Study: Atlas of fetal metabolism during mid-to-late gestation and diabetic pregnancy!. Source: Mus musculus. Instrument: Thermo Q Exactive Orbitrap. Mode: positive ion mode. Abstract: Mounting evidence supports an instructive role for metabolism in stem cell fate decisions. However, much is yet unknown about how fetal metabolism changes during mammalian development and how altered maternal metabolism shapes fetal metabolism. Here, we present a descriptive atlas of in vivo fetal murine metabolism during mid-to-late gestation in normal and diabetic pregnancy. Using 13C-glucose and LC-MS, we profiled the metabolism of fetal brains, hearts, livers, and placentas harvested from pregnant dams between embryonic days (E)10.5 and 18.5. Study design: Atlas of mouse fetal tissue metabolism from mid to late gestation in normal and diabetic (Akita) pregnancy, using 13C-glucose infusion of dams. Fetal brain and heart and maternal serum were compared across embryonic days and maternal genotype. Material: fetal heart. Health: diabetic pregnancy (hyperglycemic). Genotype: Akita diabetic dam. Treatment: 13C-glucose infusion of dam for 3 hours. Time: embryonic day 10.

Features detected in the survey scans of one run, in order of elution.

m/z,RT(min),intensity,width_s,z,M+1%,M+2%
136.0761,15.52,5.6e3,206,-,-,-
113.0604,15.57,9.0e3,389,-,-,-
190.1444,15.57,5.8e3,148,-,-,-
937.7786,15.68,7.0e4,26,-,-,-
707.8127,15.68,4.0e4,26,-,-,-
979.7700,15.68,3.7e4,30,-,-,-
749.8037,15.68,2.8e4,17,-,-,-
142.0060,15.68,2.2e4,112,-,-,-
79.6472,15.68,1.1e4,13,-,-,-
718.8040,15.74,2.2e4,23,-,-,-
261.1215,15.74,2.1e4,172,-,-,-
128.9922,15.80,2.6e5,13,-,-,-
74.0973,15.80,8.4e4,392,-,-,-
895.7871,15.80,7.4e4,26,-,-,-
146.1656,15.80,7.1e4,241,-,-,-
256.0595,15.80,5.2e4,88,-,-,-
168.9153,15.80,4.3e4,33,-,-,-
168.9317,15.80,4.3e4,23,-,-,-
168.9613,15.80,4.0e4,26,-,-,-
948.7687,15.80,3.6e4,20,-,-,-
234.9682,15.80,3.6e4,19,-,-,-
101.0038,15.80,3.2e4,26,-,-,-
297.0530,15.80,3.1e4,19,-,-,-
235.0810,15.80,3.0e4,140,-,-,-
296.0523,15.80,2.7e4,16,-,-,-
875.7774,15.80,2.4e4,23,-,-,-
128.9146,15.85,2.9e5,13,-,-,-
663.8494,15.85,2.0e5,23,-,-,-
705.8405,15.85,1.9e5,20,-,-,-
579.8670,15.85,1.6e5,19,-,-,-
727.8224,15.85,1.5e5,26,-,-,-
128.9472,15.85,1.5e5,26,-,-,-
842.8055,15.85,1.5e5,26,-,-,-
128.9604,15.85,1.4e5,23,-,-,-
128.9440,15.85,1.1e5,26,-,-,-
926.7886,15.85,1.1e5,26,-,-,-
128.9639,15.85,8.7e4,29,-,-,-
831.8147,15.85,8.7e4,23,-,-,-
537.8756,15.85,8.0e4,16,-,-,-
89.1081,15.85,7.7e4,203,-,-,-
398.8860,15.85,7.5e4,23,-,-,-
128.9458,15.85,7.5e4,29,-,-,-
296.9012,15.85,7.0e4,23,-,-,-
720.7766,15.85,6.8e4,23,-,-,-
212.0333,15.85,6.3e4,26,-,-,-
234.9604,15.85,6.3e4,10,-,-,-
128.9316,15.85,6.2e4,16,-,-,-
581.8399,15.85,6.0e4,16,-,-,-
317.9166,15.85,5.8e4,16,-,-,-
706.3423,15.85,5.1e4,13,-,-,-
804.7593,15.85,5.1e4,20,-,-,-
296.9781,15.85,4.4e4,10,-,-,-
180.9644,15.85,4.3e4,33,-,-,-
915.7971,15.85,4.2e4,23,-,-,-
312.9079,15.85,4.1e4,16,-,-,-
296.7818,15.85,3.9e4,16,-,-,-
623.8303,15.85,3.7e4,26,-,-,-
759.3237,15.85,3.7e4,23,2,74,-
591.3593,15.85,3.6e4,20,2,79,-
896.2898,15.85,3.6e4,10,-,-,-
927.2897,15.85,3.0e4,23,-,-,-
378.8802,15.85,2.8e4,16,-,-,-
292.9214,15.85,2.7e4,16,-,-,-
790.3246,15.85,2.7e4,13,-,-,-
84.9638,15.85,2.6e4,20,-,-,-
106.9602,15.85,2.4e4,23,-,-,-
74.2291,15.85,2.1e4,16,-,-,-
144.1024,15.85,1.8e4,464,-,-,-
674.8405,15.90,3.0e5,23,1,15,-
968.7793,15.90,2.9e5,23,-,-,-
552.8121,15.90,2.8e5,19,-,-,-
621.8583,15.90,2.7e5,16,-,-,-
530.8305,15.90,2.6e5,19,-,-,-
105.0430,15.90,2.4e5,26,-,-,-
168.9389,15.90,2.4e5,23,-,-,-
822.7963,15.90,2.4e5,23,1,12,-
590.8578,15.90,2.4e5,19,1,12,-
758.8229,15.90,2.3e5,20,1,12,-
614.8125,15.90,2.3e5,19,-,-,-
862.8150,15.90,2.3e5,19,-,-,-
168.9222,15.90,2.2e5,19,-,-,-
698.7949,15.90,2.1e5,19,-,-,-
168.8878,15.90,1.9e5,19,-,-,-
906.7789,15.90,1.8e5,26,-,-,-
168.9540,15.90,1.8e5,23,-,-,-
643.8400,15.90,1.8e5,23,-,-,-
601.8488,15.90,1.8e5,16,-,-,-
685.8314,15.90,1.6e5,23,-,-,-
946.7977,15.90,1.6e5,19,-,-,-
636.7950,15.90,1.4e5,19,-,-,-
169.0062,15.90,1.4e5,26,-,-,-
769.8138,15.90,1.4e5,26,-,-,-
168.9525,15.90,1.3e5,23,-,-,-
747.8319,15.90,1.3e5,20,-,-,-
760.7957,15.90,1.2e5,19,-,-,-
559.8576,15.90,1.2e5,23,-,-,-
811.8049,15.90,1.1e5,26,-,-,-
314.9034,15.90,1.1e5,19,-,-,-
186.9571,15.90,1.1e5,23,-,-,-
782.7779,15.90,1.1e5,19,-,-,-
789.8234,15.90,1.0e5,26,-,-,-
612.8398,15.90,9.8e4,20,-,-,-
853.7966,15.90,8.9e4,26,-,-,-
517.8664,15.90,7.9e4,19,-,-,-
104.0090,15.90,7.9e4,29,-,-,-
70.3161,15.90,7.4e4,19,-,-,-
506.8753,15.90,7.2e4,16,-,-,-
675.3415,15.90,7.1e4,16,2,64,-
592.8035,15.90,7.0e4,16,-,-,-
780.8043,15.90,6.7e4,26,-,-,-
873.8057,15.90,6.6e4,23,-,-,-
696.8221,15.90,6.6e4,26,-,-,-
190.9545,15.90,6.3e4,23,-,-,-
928.7597,15.90,6.2e4,23,-,-,-
990.7607,15.90,6.1e4,20,-,-,-
484.8968,15.90,6.0e4,29,-,-,-
209.9731,15.90,5.9e4,23,-,-,-
633.3504,15.90,5.8e4,13,-,-,-
664.3506,15.90,5.7e4,20,-,-,-
206.9438,15.90,5.5e4,33,-,-,-
658.7750,15.90,5.3e4,23,-,-,-
79.6474,15.90,5.1e4,16,-,-,-
844.7778,15.90,4.7e4,23,-,-,-
665.8219,15.90,4.7e4,26,-,-,-
475.8752,15.90,4.7e4,16,-,-,-
717.3326,15.90,4.5e4,23,-,-,-
539.8487,15.90,4.4e4,16,-,-,-
77.2050,15.90,4.4e4,13,-,-,-
169.9804,15.90,4.3e4,19,-,-,-
622.3591,15.90,4.3e4,19,-,-,-
497.8571,15.90,4.2e4,16,-,-,-
88.9787,15.90,3.9e4,16,-,-,-
644.3412,15.90,3.9e4,10,-,-,-
801.3152,15.90,3.8e4,23,-,-,-
72.7585,15.90,3.7e4,16,-,-,-
580.3682,15.90,3.2e4,13,-,-,-
602.3512,15.90,3.1e4,20,-,-,-
228.9519,15.90,3.1e4,46,-,-,-
748.3331,15.90,3.1e4,20,-,-,-
686.3322,15.90,2.9e4,20,-,-,-
354.8961,15.90,2.8e4,16,-,-,-
184.9617,15.90,2.8e4,43,-,-,-
145.9804,15.90,2.8e4,19,-,-,-
854.2976,15.90,2.6e4,26,-,-,-
866.7615,15.90,2.3e4,26,-,-,-
634.8224,15.90,2.3e4,20,-,-,-
550.8388,15.90,2.1e4,20,-,-,-
166.9753,15.90,2.1e4,30,-,-,-
147.9985,15.96,2.3e5,26,-,-,-
128.9740,15.96,1.7e5,26,-,-,-
168.9406,15.96,1.6e5,26,-,-,-
211.9524,15.96,1.3e5,23,-,-,-
234.9566,15.96,1.0e5,23,-,-,-
168.9368,15.96,8.9e4,26,-,-,-
713.8275,15.96,8.4e4,13,-,-,-
234.9085,15.96,7.9e4,26,-,-,-
168.9767,15.96,7.5e4,23,-,-,-
234.8760,15.96,7.4e4,16,-,-,-
528.8572,15.96,7.0e4,16,-,-,-
140.9718,15.96,6.9e4,74,-,-,-
234.8232,15.96,6.7e4,26,-,-,-
168.9181,15.96,5.6e4,26,-,-,-
234.9027,15.96,5.1e4,23,-,-,-
693.8176,15.96,4.9e4,13,-,-,-
274.7909,15.96,4.5e4,23,-,-,-
235.0122,15.96,4.4e4,23,-,-,-
127.9700,15.96,4.2e4,19,-,-,-
777.8005,15.96,3.7e4,13,-,-,-
728.3242,15.96,3.4e4,26,-,-,-
82.0271,15.96,2.8e4,19,-,-,-
72.0817,15.96,2.4e4,160,-,-,-
275.0290,15.96,2.3e4,23,-,-,-
137.1328,15.96,2.2e4,46,-,-,-
234.8708,15.96,2.1e4,20,-,-,-
236.0734,15.96,2.0e4,50,-,-,-
168.9696,16.01,2.1e5,16,-,-,-
169.0038,16.01,1.4e5,29,-,-,-
128.9340,16.01,1.1e5,33,-,-,-
682.8274,16.01,8.5e4,13,-,-,-
724.8187,16.01,8.2e4,13,-,-,-
629.8450,16.01,7.9e4,13,-,-,-
168.9252,16.01,7.8e4,16,-,-,-
671.8358,16.01,7.4e4,13,-,-,-
838.7700,16.01,7.1e4,20,-,-,-
630.7862,16.01,6.7e4,13,-,-,-
651.8263,16.01,6.6e4,16,-,-,-
640.8357,16.01,6.4e4,13,-,-,-
766.8086,16.01,5.4e4,13,-,-,-
274.9619,16.01,4.6e4,19,-,-,-
250.9340,16.01,3.6e4,39,-,-,-
648.8230,16.06,2.9e5,16,-,-,-
502.8398,16.06,2.7e5,20,-,-,-
122.9460,16.06,2.4e5,10,-,-,-
458.8759,16.06,2.4e5,20,-,-,-
626.8410,16.06,2.3e5,20,-,-,-
732.8053,16.06,1.9e5,20,-,-,-
128.9399,16.06,1.9e5,23,-,-,-
586.8226,16.06,1.9e5,20,-,-,-
440.8395,16.06,1.9e5,20,-,-,-
710.8231,16.06,1.7e5,20,-,-,-
670.8048,16.06,1.6e5,16,-,-,-
462.8211,16.06,1.6e5,20,-,-,-
816.7881,16.06,1.3e5,16,-,-,-
524.8223,16.06,1.0e5,20,-,-,-
900.7707,16.06,9.2e4,16,-,-,-
608.8038,16.06,8.9e4,13,-,-,-
794.8060,16.06,8.6e4,16,-,-,-
754.7872,16.06,8.3e4,16,-,-,-
692.7874,16.06,8.0e4,20,-,-,-
568.7859,16.06,5.5e4,13,-,-,-
546.8039,16.06,5.4e4,16,-,-,-
502.8139,16.06,5.3e4,16,-,-,-
714.7701,16.06,5.2e4,20,-,-,-
984.7521,16.06,4.7e4,13,-,-,-
374.8678,16.06,3.1e4,16,-,-,-
270.9009,16.06,3.1e4,17,-,-,-
482.8577,16.06,2.5e4,16,-,-,-
652.7683,16.06,2.4e4,16,-,-,-
144.9077,16.12,1.1e5,23,-,-,-
144.9231,16.12,9.7e4,24,-,-,-
748.7793,16.12,9.0e4,20,-,-,-
258.9371,16.12,8.2e4,41,-,-,-
144.9330,16.12,7.9e4,20,-,-,-
832.7616,16.12,5.5e4,23,-,-,-
916.7449,16.12,4.2e4,13,-,-,-
624.7771,16.12,4.0e4,20,-,-,-
358.8540,16.12,3.6e4,20,-,-,-
144.9510,16.12,3.5e4,27,-,-,-
708.7603,16.12,3.3e4,17,-,-,-
770.7615,16.12,3.2e4,17,-,-,-
810.7792,16.12,2.8e4,17,-,-,-
854.7425,16.12,2.7e4,17,-,-,-
625.8088,16.12,2.3e4,20,-,-,-
420.8552,16.12,2.0e4,17,-,-,-
558.8324,16.17,2.8e5,20,1,8,15
412.8492,16.17,2.7e5,23,-,-,-
372.8305,16.17,2.1e5,20,-,-,-
580.8145,16.17,1.6e5,20,-,-,-
496.8319,16.17,1.4e5,23,-,-,-
474.8499,16.17,1.2e5,20,-,-,-
434.8314,16.17,1.2e5,23,-,-,-
664.7967,16.17,1.1e5,23,-,-,-
642.8146,16.17,1.1e5,20,-,-,-
412.8234,16.17,1.0e5,23,-,-,-
518.8139,16.17,9.4e4,23,-,-,-
308.8568,16.17,7.4e4,20,-,-,-
456.8136,16.17,7.2e4,23,-,-,-
478.7952,16.17,6.9e4,23,-,-,-
686.7791,16.17,6.4e4,20,-,-,-
726.7966,16.17,5.8e4,20,-,-,-
602.7964,16.17,5.7e4,27,-,-,-
414.8472,16.17,4.3e4,27,-,-,-
540.7963,16.17,4.0e4,24,-,-,-
124.9442,16.17,3.7e4,27,-,-,-
392.8649,16.17,3.0e4,17,-,-,-
374.8283,16.17,3.0e4,20,-,-,-
184.8917,16.17,2.5e4,27,-,-,-
730.7435,16.17,1.9e4,27,-,-,-
386.9093,16.17,1.9e4,44,-,-,-
306.8846,16.23,2.6e5,24,-,-,-
390.8672,16.23,1.5e5,20,-,-,-
322.8328,16.23,1.5e5,21,-,-,-
80.9546,16.23,1.4e5,30,-,-,-
144.9465,16.23,1.4e5,27,-,-,-
428.8232,16.23,1.2e5,17,-,-,-
574.8064,16.23,1.2e5,17,-,-,-
284.8767,16.23,9.1e4,20,-,-,-
596.7883,16.23,8.6e4,21,-,-,-
144.9736,16.23,7.3e4,23,-,-,-
79.9905,16.23,6.8e4,24,-,-,-
512.8060,16.23,6.0e4,17,-,-,-
680.7708,16.23,5.9e4,24,-,-,-
490.8236,16.23,5.7e4,17,-,-,-
764.7531,16.23,5.3e4,21,-,-,-
352.8463,16.23,5.1e4,20,-,-,-
246.8824,16.23,4.7e4,17,-,-,-
144.9038,16.23,4.4e4,23,-,-,-
184.9475,16.23,4.3e4,23,-,-,-
428.7981,16.23,4.3e4,21,-,-,-
658.7887,16.23,4.1e4,17,-,-,-
308.8825,16.23,4.0e4,24,-,-,-
450.8054,16.23,3.8e4,21,-,-,-
848.7362,16.23,3.5e4,24,-,-,-
534.7877,16.23,3.5e4,21,-,-,-
494.7692,16.23,3.4e4,21,-,-,-
742.7704,16.23,3.4e4,21,-,-,-
618.7706,16.23,3.3e4,21,-,-,-
324.8307,16.23,3.2e4,13,-,-,-
164.8981,16.23,3.1e4,17,-,-,-
472.7877,16.23,3.1e4,21,-,-,-
144.8826,16.23,3.0e4,34,-,-,-
368.8205,16.23,2.9e4,13,-,-,-
786.7349,16.23,2.8e4,24,-,-,-
430.8209,16.23,2.5e4,21,-,-,-
932.7188,16.23,2.2e4,24,-,-,-
222.9177,16.23,2.2e4,27,-,-,-
674.7619,16.23,2.1e4,17,-,-,-
324.8564,16.23,2.1e4,13,-,-,-
243.9812,16.23,2.1e4,24,-,-,-
598.7865,16.23,1.9e4,17,-,-,-
948.6898,16.23,1.9e4,21,-,-,-
226.9111,16.23,1.9e4,20,-,-,-
672.7819,16.23,1.8e4,24,-,-,-
500.8702,16.23,1.6e4,24,-,-,-
683.7736,16.23,1.5e4,24,-,-,-
633.7957,16.23,1.4e4,31,-,-,-
216.8684,16.28,2.7e5,21,-,-,-
138.9198,16.28,1.9e5,21,-,-,-
344.8406,16.28,1.8e5,17,-,-,-
260.8582,16.28,1.6e5,21,-,-,-
178.8739,16.28,1.5e5,21,-,-,-
366.8227,16.28,1.3e5,21,-,-,-
224.9130,16.28,1.3e5,33,-,-,-
96.9285,16.28,1.2e5,21,-,-,-
322.8586,16.28,8.5e4,21,-,-,-
284.8382,16.28,8.2e4,17,-,-,-
298.8141,16.28,6.4e4,13,-,-,-
388.8045,16.28,6.3e4,21,-,-,-
218.8665,16.28,6.2e4,21,-,-,-
590.7803,16.28,4.8e4,17,-,-,-
406.8413,16.28,4.8e4,21,-,-,-
702.7521,16.28,4.1e4,21,-,-,-
444.7968,16.28,3.7e4,17,-,-,-
346.8386,16.28,3.7e4,13,-,-,-
262.8564,16.28,3.6e4,17,-,-,-
360.8145,16.28,3.5e4,13,-,-,-
696.7441,16.28,3.5e4,17,-,-,-
612.7622,16.28,3.3e4,17,-,-,-
576.8048,16.28,3.2e4,17,-,-,-
160.8787,16.28,3.1e4,24,-,-,-
382.7965,16.28,3.0e4,17,-,-,-
160.9074,16.28,3.0e4,13,-,-,-
780.7266,16.28,2.9e4,17,-,-,-
272.0335,16.28,2.7e4,30,-,-,-
218.9445,16.28,2.7e4,27,-,-,-
222.9023,16.28,2.7e4,17,-,-,-
864.7095,16.28,2.6e4,14,-,-,-
338.8067,16.28,2.5e4,13,-,-,-
140.9178,16.28,2.5e4,21,-,-,-
240.8868,16.28,2.3e4,24,-,-,-
202.9180,16.28,2.2e4,17,-,-,-
528.7798,16.28,2.2e4,13,-,-,-
718.7263,16.28,2.1e4,17,-,-,-
802.7081,16.28,2.1e4,17,-,-,-
277.0954,16.28,1.8e4,59,-,-,-
758.7432,16.28,1.5e4,13,-,-,-
725.7649,16.28,1.5e4,17,-,-,-
198.9234,16.28,1.4e4,52,-,-,-
184.8528,16.28,1.3e4,17,-,-,-
662.7340,16.28,1.2e4,21,-,-,-
232.0409,16.28,1.2e4,24,-,-,-
258.9630,16.28,1.2e4,17,-,-,-
167.9457,16.34,3.1e4,21,-,-,-
302.9269,16.34,2.7e4,44,-,-,-
130.9522,16.34,2.4e4,21,-,-,-
288.0074,16.34,2.0e4,20,-,-,-
236.9551,16.34,2.0e4,27,-,-,-
152.9726,16.40,2.8e5,34,-,-,-
192.9653,16.40,1.2e5,37,-,-,-
144.9103,16.40,7.5e4,17,-,-,-
89.0694,16.40,7.3e4,31,-,-,-
111.9795,16.40,4.8e4,24,-,-,-
324.9089,16.40,3.6e4,44,-,-,-
280.9451,16.40,3.2e4,34,-,-,-
170.9447,16.40,2.6e4,21,-,-,-
127.9532,16.40,2.1e4,17,-,-,-
151.9718,16.40,2.0e4,27,-,-,-
136.9988,16.46,1.9e4,21,-,-,-
176.9914,16.46,1.2e4,31,-,-,-
364.9016,16.46,1.2e4,21,-,-,-
408.8914,16.46,1.1e4,21,-,-,-
191.9645,16.46,9.2e3,17,-,-,-
79.0297,16.74,6.3e3,32,-,-,-
95.0612,16.74,5.3e3,317,-,-,-
628.7358,16.81,1.2e4,14,-,-,-
712.7176,16.81,9.2e3,14,-,-,-
550.7613,16.81,9.1e3,18,-,-,-
634.7438,16.81,8.5e3,18,-,-,-
510.7437,16.81,8.2e3,18,-,-,-
734.6996,16.81,7.7e3,14,-,-,-
488.7626,16.81,6.4e3,14,-,-,-
796.7011,16.81,6.2e3,14,-,-,-
228.1965,16.81,6.0e3,262,-,-,-
178.8739,16.86,4.9e4,25,-,-,-
298.8140,16.86,3.5e4,21,-,-,-
360.8144,16.86,2.5e4,21,-,-,-
444.7970,16.86,1.9e4,21,-,-,-
382.7970,16.86,1.9e4,21,-,-,-
212.0848,16.86,1.7e4,43,-,-,-
276.8321,16.86,1.7e4,18,-,-,-
338.8066,16.86,1.4e4,21,-,-,-
606.7546,16.86,1.4e4,21,-,-,-
404.7785,16.86,1.2e4,21,-,-,-
300.8122,16.86,1.0e4,18,-,-,-
528.7797,16.86,9.5e3,18,-,-,-
506.7981,16.86,9.3e3,14,-,-,-
232.8424,16.86,9.2e3,18,-,-,-
262.8565,16.86,9.0e3,21,-,-,-
446.7961,16.86,8.1e3,22,-,-,-
466.7796,16.86,7.9e3,14,-,-,-
